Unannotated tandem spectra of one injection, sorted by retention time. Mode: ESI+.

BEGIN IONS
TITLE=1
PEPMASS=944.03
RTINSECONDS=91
247.13 12
330.97 8
367.02 10
400.09 11
403.83 13
426.97 10
430.18 7
441.71 9
442.87 6
485.85 6
488.95 6
489.47 13
510.57 13
545.97 11
569.27 10
628.26 15
657.95 11
663.03 7
668.65 10
675.76 7
679.99 10
698.05 6
698.94 9
706.74 10
762.06 7
773.75 9
782.14 8
877.98 10
884.33 7
888.66 10
914.55 10
943.99 100
END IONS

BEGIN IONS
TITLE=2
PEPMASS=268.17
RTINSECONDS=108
64.81 35
80.25 24
83.44 20
86.05 32
109.10 24
119.08 23
121.11 30
126.06 21
131.00 33
134.94 32
150.67 17
157.28 23
165.08 23
168.41 12
168.99 17
174.99 23
181.09 20
201.01 29
207.34 23
208.06 17
215.98 18
225.15 23
227.85 26
229.22 20
231.06 21
233.08 26
239.14 16
245.84 25
249.14 41
250.15 26
253.15 20
266.39 20
268.16 100
268.20 36
END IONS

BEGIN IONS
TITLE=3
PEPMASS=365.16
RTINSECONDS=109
112.07 8
112.93 9
113.86 13
134.92 14
152.00 10
157.05 8
161.79 14
162.17 8
169.02 10
176.15 8
183.10 10
190.89 12
191.07 8
198.12 9
204.84 11
206.16 15
211.06 8
243.10 10
249.01 17
249.36 13
251.10 6
262.64 7
277.09 10
281.08 10
289.09 12
289.14 11
291.13 9
296.10 7
299.12 10
309.17 8
324.17 10
327.08 8
361.05 10
365.14 100
365.19 26
365.33 7
END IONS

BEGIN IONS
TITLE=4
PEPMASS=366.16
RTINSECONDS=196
60.00 21
77.77 33
114.23 31
163.12 41
183.04 24
191.90 23
195.57 29
218.00 39
223.99 27
226.08 17
228.64 18
234.65 31
236.81 19
243.10 35
246.70 28
248.05 33
255.14 27
257.07 21
260.03 28
281.13 31
291.51 22
292.85 31
300.12 17
301.14 23
301.91 22
305.55 34
306.87 25
309.12 25
311.70 24
337.10 28
347.78 19
349.18 33
356.36 18
357.57 23
366.14 100
366.19 25
END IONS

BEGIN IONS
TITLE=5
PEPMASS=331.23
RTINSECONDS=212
46.66 11
47.69 11
54.23 10
94.97 9
105.04 5
119.05 12
127.98 7
144.29 14
150.99 12
156.89 12
224.79 7
247.13 12
321.88 10
329.19 17
331.21 100
END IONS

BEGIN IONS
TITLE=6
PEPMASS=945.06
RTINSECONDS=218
129.99 13
181.08 16
184.10 18
207.10 15
215.72 21
219.14 15
245.16 15
251.13 16
261.11 14
271.12 18
289.17 15
314.51 25
325.86 19
367.23 16
412.13 16
420.78 20
446.16 16
457.96 19
498.33 13
498.53 23
532.56 19
581.33 18
602.98 15
630.56 15
637.97 19
695.51 16
714.46 19
723.84 13
733.21 14
775.03 15
786.03 15
813.40 15
820.79 16
878.96 14
897.26 13
945.00 100
END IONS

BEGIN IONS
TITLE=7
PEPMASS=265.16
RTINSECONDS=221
51.49 55
52.52 79
86.47 41
92.41 70
95.09 40
127.41 45
130.76 46
134.54 52
136.12 60
148.09 41
151.97 52
156.98 61
157.02 60
159.12 61
164.08 48
174.10 44
177.57 71
179.02 39
184.05 51
190.13 44
191.06 49
206.04 39
207.11 40
212.69 60
228.97 66
245.06 46
245.16 59
247.00 96
249.10 45
249.15 52
261.00 48
261.91 48
262.01 73
263.13 41
265.10 51
265.14 100
END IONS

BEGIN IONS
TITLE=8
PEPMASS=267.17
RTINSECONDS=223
48.45 14
55.06 13
63.83 8
71.87 15
76.54 9
84.50 14
91.38 11
95.09 14
100.17 12
103.69 11
107.08 9
113.97 11
114.99 12
132.11 12
136.92 11
147.13 11
167.11 13
171.08 11
178.73 8
179.10 8
185.99 10
187.02 9
189.13 10
193.07 9
193.19 9
206.08 9
209.09 11
221.02 13
231.10 10
238.57 10
241.11 12
249.15 28
265.10 11
265.14 45
267.12 8
267.16 100
END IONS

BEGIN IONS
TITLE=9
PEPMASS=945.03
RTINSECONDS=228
47.60 24
217.09 24
258.64 32
265.14 26
267.16 24
307.78 23
333.86 23
365.20 27
377.22 30
389.25 21
399.21 24
418.89 24
428.21 23
444.02 24
451.26 30
491.27 32
491.76 23
537.84 24
566.98 29
575.31 24
631.37 24
688.40 39
693.89 26
704.60 24
743.13 22
753.34 24
776.92 22
832.06 26
843.49 27
847.97 26
856.15 23
919.52 25
933.32 27
940.15 23
943.25 23
945.00 100
END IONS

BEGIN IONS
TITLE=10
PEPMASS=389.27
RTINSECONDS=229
85.02 11
97.97 10
118.47 5
121.03 11
122.95 7
123.38 7
145.02 6
149.02 11
175.15 7
179.08 6
187.07 6
187.15 4
199.06 8
212.96 6
214.04 10
216.36 8
223.09 6
234.07 6
240.04 8
271.33 6
322.16 4
323.07 6
359.29 6
367.93 7
373.20 7
389.25 100
389.46 5
END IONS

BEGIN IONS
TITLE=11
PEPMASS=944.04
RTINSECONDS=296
96.09 10
117.08 9
136.12 11
184.10 8
189.17 10
218.06 8
222.13 10
233.64 9
251.14 8
323.17 8
326.19 9
335.20 9
343.71 10
359.24 10
375.23 8
378.91 10
384.88 8
406.23 13
410.63 9
442.47 8
442.86 9
457.96 8
482.04 8
490.79 11
504.61 8
534.84 11
563.96 8
584.88 9
613.76 8
637.04 8
672.37 8
745.42 8
848.42 8
851.54 10
924.51 9
943.99 100
END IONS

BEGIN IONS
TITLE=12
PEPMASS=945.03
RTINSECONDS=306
105.07 38
133.10 34
151.07 32
167.08 39
211.12 35
219.14 31
220.14 34
222.08 34
229.12 35
239.13 61
242.93 34
262.16 34
263.17 34
273.11 41
295.18 33
335.58 47
342.70 38
343.21 35
347.22 39
366.24 35
367.22 41
377.88 33
432.44 32
437.15 32
468.14 32
519.29 33
535.33 32
545.72 42
554.32 32
566.84 32
640.37 43
684.78 33
715.37 32
739.57 33
832.22 33
944.99 100
END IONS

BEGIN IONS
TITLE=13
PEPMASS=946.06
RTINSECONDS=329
74.21 15
76.43 12
97.07 13
109.10 12
132.99 11
134.06 16
143.01 13
143.09 12
158.97 13
165.09 12
207.11 11
221.11 13
221.20 11
226.94 12
258.66 12
261.14 13
278.17 11
305.17 13
305.24 11
308.16 13
317.17 12
332.69 12
334.71 11
371.25 12
388.57 11
389.72 13
414.98 12
478.15 11
627.33 12
651.73 11
664.82 12
674.94 12
699.07 13
776.08 15
943.99 100
945.99 13
END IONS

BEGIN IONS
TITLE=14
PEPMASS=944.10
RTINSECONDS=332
79.81 9
110.31 9
126.94 12
142.85 15
220.04 10
249.09 10
289.93 12
302.09 10
310.79 13
311.19 9
317.22 11
329.24 10
339.26 13
446.92 10
511.84 10
535.01 11
536.89 9
604.13 15
632.88 11
650.79 9
676.33 13
694.93 12
706.47 10
736.87 10
745.88 12
765.44 11
785.96 9
789.00 9
791.99 13
805.93 9
806.44 10
862.90 10
938.21 11
938.34 11
941.07 10
943.99 100
END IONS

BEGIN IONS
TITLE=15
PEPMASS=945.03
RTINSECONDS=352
132.00 29
172.05 29
225.37 43
226.95 28
240.15 35
256.06 30
262.12 29
301.19 30
380.75 48
393.08 32
399.06 41
401.96 30
422.24 29
431.12 30
467.37 33
485.86 39
500.20 36
565.11 29
571.48 29
619.92 30
675.91 31
695.76 52
715.76 35
723.86 29
738.32 30
806.33 29
813.25 31
815.81 54
868.77 33
881.12 35
885.70 30
897.74 37
925.06 31
944.89 38
944.99 100
945.20 30
END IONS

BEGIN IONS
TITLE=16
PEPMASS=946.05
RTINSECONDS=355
99.03 7
217.08 12
226.95 10
243.94 10
261.11 8
348.96 7
359.15 7
448.00 10
488.05 10
494.70 10
513.60 8
514.84 7
546.16 9
566.89 8
592.31 7
627.09 7
643.03 7
652.15 8
684.06 7
703.78 8
713.90 10
726.30 8
735.60 7
749.00 12
763.23 8
792.35 7
834.11 7
872.80 9
879.45 9
903.04 8
904.89 8
931.49 10
934.52 8
943.99 100
945.99 8
946.07 8
END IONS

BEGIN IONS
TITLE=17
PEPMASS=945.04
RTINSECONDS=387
132.98 54
172.23 51
184.08 54
226.94 46
226.96 48
341.05 42
349.14 51
380.21 48
464.87 56
468.93 70
472.96 42
500.19 46
537.93 42
540.96 40
570.79 52
621.87 49
629.39 43
642.32 56
664.56 56
696.76 50
737.00 44
741.56 54
760.57 45
769.29 52
769.93 43
773.54 45
833.88 52
851.70 49
855.45 58
860.88 51
864.29 46
866.71 40
879.51 50
881.48 49
929.47 40
945.00 100
END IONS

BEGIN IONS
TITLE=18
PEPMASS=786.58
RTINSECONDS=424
125.00 26
130.89 31
135.05 26
151.07 27
158.96 26
164.93 25
178.01 24
184.08 49
185.08 31
208.47 26
223.10 35
226.95 49
272.70 39
308.89 27
311.29 28
317.18 24
351.04 37
377.96 30
379.92 30
379.95 25
437.19 25
446.80 28
505.04 25
525.45 30
562.96 36
580.78 25
600.49 38
654.82 24
657.99 27
679.40 33
742.72 24
745.83 26
768.01 36
783.57 32
784.43 30
786.55 100
END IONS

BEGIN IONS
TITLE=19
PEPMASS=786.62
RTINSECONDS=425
146.98 15
158.96 31
158.99 21
161.45 16
184.07 24
185.13 21
187.14 16
206.02 20
213.11 15
226.95 23
238.92 16
240.58 18
243.92 19
269.96 20
291.88 15
320.86 17
336.93 20
341.07 15
378.99 16
379.90 25
384.04 15
427.86 15
444.86 15
608.86 20
616.61 19
661.82 20
706.67 19
719.52 17
739.09 17
748.50 19
758.53 17
778.00 15
778.14 17
782.59 33
784.63 20
786.55 100
END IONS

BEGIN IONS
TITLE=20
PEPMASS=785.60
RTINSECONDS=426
56.18 6
90.69 5
90.98 7
94.46 6
95.57 5
115.01 6
125.23 5
131.08 5
137.13 6
146.98 6
147.12 5
184.07 6
200.11 5
216.92 5
226.95 11
227.96 5
239.95 5
243.95 6
283.94 5
311.93 6
314.29 5
337.19 5
379.91 5
402.19 6
424.15 5
447.92 6
498.84 5
498.90 6
520.36 5
708.13 5
720.55 6
752.97 5
754.73 8
782.58 7
783.51 5
785.55 100
END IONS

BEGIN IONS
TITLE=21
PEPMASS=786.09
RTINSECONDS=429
102.67 10
142.39 14
184.08 25
226.95 18
231.17 11
265.97 10
287.08 11
338.11 12
341.19 11
365.15 11
367.79 10
371.21 10
394.27 11
408.07 12
430.93 11
446.96 10
447.93 10
505.26 9
524.83 9
525.35 10
568.14 10
570.80 12
605.88 11
618.47 10
660.79 10
664.38 10
683.47 12
783.48 10
783.77 10
784.04 11
784.53 10
784.57 13
785.73 14
786.05 100
786.36 10
786.40 13
END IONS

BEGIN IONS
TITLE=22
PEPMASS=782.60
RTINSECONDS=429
92.29 54
99.09 59
158.96 48
177.13 45
183.95 67
214.16 45
226.95 100
236.99 54
260.17 47
303.15 52
312.26 67
405.88 54
406.81 46
448.29 64
454.28 62
454.85 55
462.89 51
482.79 46
487.03 59
494.93 52
510.68 51
537.26 44
581.93 48
583.48 53
583.93 60
648.84 51
685.77 44
731.67 71
760.68 71
760.80 51
778.97 56
779.53 86
779.97 52
780.01 52
780.38 56
782.57 88
END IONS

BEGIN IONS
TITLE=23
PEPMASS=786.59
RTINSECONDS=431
133.11 20
140.47 18
173.09 18
184.08 17
200.87 30
205.16 18
226.95 21
253.25 18
265.96 25
294.93 19
301.22 23
303.94 18
347.28 20
365.13 18
380.14 19
392.22 19
418.82 19
439.20 19
451.91 19
473.83 21
514.84 18
696.44 19
698.33 21
701.11 22
760.10 19
763.64 19
782.34 18
782.54 20
782.75 18
783.47 18
783.56 21
784.06 20
784.82 24
784.89 20
786.22 22
786.54 100
END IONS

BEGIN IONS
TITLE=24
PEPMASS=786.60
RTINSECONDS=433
95.75 20
115.12 17
133.09 18
147.00 19
185.08 17
221.70 18
226.95 33
265.96 18
280.27 17
292.89 19
310.02 21
362.92 30
362.96 21
373.03 20
390.96 18
394.83 17
427.15 18
427.19 19
430.91 24
475.21 21
537.02 19
561.12 21
632.92 19
650.32 18
652.43 17
708.47 23
738.44 22
741.23 17
751.52 19
778.08 25
782.56 20
783.04 18
783.58 21
786.38 22
786.55 100
786.69 18
END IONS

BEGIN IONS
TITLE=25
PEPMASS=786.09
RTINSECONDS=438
116.86 5
128.95 6
184.07 8
185.08 6
198.12 5
198.99 5
223.53 6
233.18 6
239.96 5
269.96 6
276.97 5
294.93 8
298.52 6
322.09 5
327.28 5
330.25 5
335.26 6
362.92 5
418.59 5
430.91 6
475.76 7
482.34 6
524.83 6
545.38 6
589.07 5
606.54 6
672.85 5
723.46 5
739.94 6
764.17 6
784.18 7
785.91 7
785.96 7
786.05 100
786.16 6
786.36 5
END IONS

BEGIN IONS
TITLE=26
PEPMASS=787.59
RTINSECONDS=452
68.49 6
86.38 5
147.08 5
184.07 5
198.98 6
200.96 6
226.95 14
227.96 7
265.96 7
265.99 8
283.06 6
285.00 6
294.94 10
313.03 5
336.92 6
362.95 6
365.12 9
385.22 6
423.23 6
430.91 7
567.50 6
574.27 6
648.12 7
685.13 6
741.55 6
752.50 7
753.46 5
753.54 7
754.00 6
759.49 11
767.62 10
784.93 10
785.55 100
786.05 53
787.52 8
787.59 10
END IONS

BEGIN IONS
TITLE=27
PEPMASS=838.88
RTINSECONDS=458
129.57 11
158.96 22
171.57 12
179.10 12
196.28 16
220.00 16
226.95 100
265.97 17
270.99 12
294.93 13
294.96 14
327.03 13
362.93 33
387.26 15
400.49 12
430.92 46
444.92 12
469.92 13
498.90 22
508.97 12
562.97 12
566.89 32
577.51 12
581.05 12
586.97 13
634.88 20
702.84 13
703.91 12
705.99 13
728.99 12
729.79 13
773.36 13
784.99 13
796.77 12
838.64 69
838.71 14
END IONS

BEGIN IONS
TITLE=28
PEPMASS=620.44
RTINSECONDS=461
54.20 9
101.26 18
158.96 10
215.02 10
226.95 13
238.07 9
239.10 10
263.63 10
265.96 11
277.14 14
309.28 12
329.25 13
347.21 9
365.16 11
365.30 12
385.27 12
407.30 11
418.88 11
426.99 10
446.81 15
450.34 10
481.15 10
483.96 9
493.30 10
551.46 10
617.44 12
617.46 17
617.51 14
618.14 11
618.19 10
618.24 12
618.35 12
618.56 9
620.41 100
620.51 12
620.83 10
END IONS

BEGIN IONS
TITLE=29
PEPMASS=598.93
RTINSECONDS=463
74.87 12
76.47 12
128.95 15
158.97 14
173.15 20
183.49 18
203.07 12
218.92 11
228.94 11
243.18 12
256.96 11
285.06 12
296.99 15
306.90 14
329.25 17
336.92 12
365.14 14
371.25 16
372.25 10
381.87 10
403.84 13
408.77 13
412.37 11
429.02 12
430.92 16
431.92 12
453.90 14
466.15 11
495.36 13
555.30 13
561.76 14
595.50 12
595.79 13
597.40 14
598.90 100
599.13 14
END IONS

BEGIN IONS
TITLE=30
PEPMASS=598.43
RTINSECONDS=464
91.00 12
120.97 12
158.97 16
189.06 15
200.95 10
217.09 11
218.13 11
224.95 9
226.76 13
226.95 27
249.14 14
259.12 12
260.88 9
271.98 13
277.92 12
289.27 15
292.15 9
294.94 12
295.19 11
317.93 11
325.13 10
329.24 10
330.27 11
362.92 11
464.14 10
465.21 11
465.24 11
522.20 9
534.39 11
562.37 10
580.32 15
594.92 10
595.43 27
596.60 11
598.40 100
598.48 14
END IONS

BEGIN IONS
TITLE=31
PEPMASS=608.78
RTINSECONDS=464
85.08 6
106.06 8
129.99 6
135.00 8
155.97 7
158.97 6
167.64 6
174.06 10
184.89 6
191.08 9
200.95 8
213.08 6
226.96 6
265.96 14
266.98 6
267.17 7
327.88 6
339.14 6
354.91 7
367.15 6
401.96 6
465.22 7
495.86 7
509.14 7
509.23 8
540.37 7
574.32 6
576.38 17
576.89 24
577.39 10
605.96 6
608.46 7
608.66 12
608.75 48
608.81 7
609.09 100
END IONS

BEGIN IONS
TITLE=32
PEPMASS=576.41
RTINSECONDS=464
79.22 9
96.70 9
159.12 11
185.89 10
200.96 10
205.04 9
226.95 13
243.95 10
249.14 8
263.34 11
271.16 12
295.11 9
299.26 9
304.97 11
305.00 11
307.28 9
308.89 9
337.12 13
355.23 8
361.23 8
401.27 10
408.94 11
440.95 10
441.25 10
447.92 10
509.35 12
509.92 11
516.37 11
548.40 9
550.71 14
572.90 12
572.93 10
573.42 12
573.45 14
574.41 10
576.38 100
END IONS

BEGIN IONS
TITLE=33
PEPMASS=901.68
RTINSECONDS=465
158.97 12
184.07 12
188.43 13
217.10 11
221.11 10
226.95 77
227.97 10
265.96 30
294.94 11
303.23 12
317.14 11
325.22 13
342.31 11
345.15 10
362.93 36
379.90 10
428.86 11
430.91 19
498.89 38
498.93 11
502.96 12
513.01 11
538.91 10
566.88 10
601.22 13
770.85 14
786.82 12
832.99 11
883.39 11
891.07 11
893.43 11
894.71 12
898.72 16
899.64 31
899.91 13
901.63 100
END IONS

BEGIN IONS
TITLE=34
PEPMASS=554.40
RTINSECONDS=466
47.69 10
63.38 9
165.81 10
171.82 10
175.07 10
216.62 15
216.93 13
217.07 13
221.94 10
226.96 9
236.99 11
265.97 9
283.09 10
289.00 12
332.14 10
333.21 9
347.17 11
350.01 12
386.17 10
417.23 10
439.35 14
487.09 10
512.00 10
531.36 15
550.62 9
551.03 11
551.38 10
551.68 10
552.28 10
552.42 10
552.53 10
552.82 13
554.27 12
554.37 100
554.45 13
554.59 10
END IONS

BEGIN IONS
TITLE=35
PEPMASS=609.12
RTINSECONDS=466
115.12 14
119.01 12
129.99 12
158.97 13
175.04 12
202.10 13
226.95 19
255.18 13
255.22 12
261.11 14
265.97 14
271.06 12
271.17 12
298.89 12
331.88 14
333.94 11
365.16 11
411.35 12
451.25 12
471.59 14
473.33 14
494.41 13
540.36 12
546.36 11
576.39 12
576.88 14
586.78 14
605.38 11
605.45 12
606.35 12
607.49 14
608.75 89
608.88 13
609.08 100
609.20 12
609.42 62
END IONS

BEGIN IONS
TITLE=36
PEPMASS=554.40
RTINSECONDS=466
76.92 10
107.38 10
116.07 12
130.97 9
134.99 10
151.97 11
158.96 13
159.95 12
213.90 10
216.92 15
217.09 10
219.13 12
221.46 11
226.95 27
227.96 13
270.28 14
296.33 11
298.31 9
315.23 9
343.16 10
362.95 11
365.13 10
424.87 13
471.31 10
508.41 12
519.37 12
519.70 11
528.52 13
548.75 13
550.68 11
551.04 10
551.63 12
551.71 16
551.77 11
552.06 14
554.37 100
END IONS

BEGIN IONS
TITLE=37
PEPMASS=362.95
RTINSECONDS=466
54.07 23
82.08 36
90.53 20
116.42 26
119.09 25
119.56 23
140.85 25
144.66 13
153.23 16
158.96 100
159.98 26
174.42 18
187.88 15
192.15 21
226.96 27
229.09 23
231.70 15
252.87 15
259.46 33
305.17 16
307.11 15
316.29 23
317.14 21
327.43 30
329.21 13
331.20 23
332.62 22
347.25 22
360.24 20
361.19 16
361.24 34
361.28 31
363.17 22
363.24 18
363.28 30
363.34 20
END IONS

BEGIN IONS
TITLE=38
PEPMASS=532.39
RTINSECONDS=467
147.12 10
151.32 9
158.96 18
158.98 8
184.98 8
189.05 8
217.05 12
226.96 20
241.89 8
242.00 10
251.12 9
264.97 10
265.13 8
283.00 8
296.96 9
328.97 10
329.24 17
359.87 7
360.91 7
370.87 9
398.16 10
415.95 8
419.08 10
424.80 11
425.22 7
448.30 9
467.30 8
485.36 8
487.36 12
497.30 8
502.13 10
528.56 7
530.46 8
532.04 8
532.13 9
532.36 100
END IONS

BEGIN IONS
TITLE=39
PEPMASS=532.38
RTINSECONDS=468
99.45 13
115.08 13
122.91 9
148.77 10
158.96 10
159.98 10
175.10 12
190.97 10
192.91 11
226.95 20
252.12 12
268.96 13
270.97 10
314.86 10
329.24 18
337.10 13
352.13 12
357.80 11
363.80 9
376.79 9
382.93 9
398.08 10
408.78 13
437.17 10
450.14 11
453.79 9
461.90 10
468.01 9
471.77 9
526.57 9
529.37 15
530.44 9
532.36 100
END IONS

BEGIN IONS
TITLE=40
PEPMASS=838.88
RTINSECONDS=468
50.90 12
90.98 12
226.95 100
228.95 12
243.93 11
260.94 13
265.96 25
277.14 12
311.29 12
320.86 11
337.12 13
362.71 12
362.93 45
371.24 11
413.03 12
430.91 31
430.97 12
433.32 14
440.94 11
464.19 14
537.92 18
556.87 11
566.89 25
576.50 12
631.80 11
634.87 17
760.52 15
770.85 19
796.90 12
803.57 14
819.21 12
828.93 12
835.44 12
836.32 11
838.64 40
838.82 12
END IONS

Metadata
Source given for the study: LapTop
MS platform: maXis
Study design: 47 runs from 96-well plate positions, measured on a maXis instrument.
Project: LapTop v2
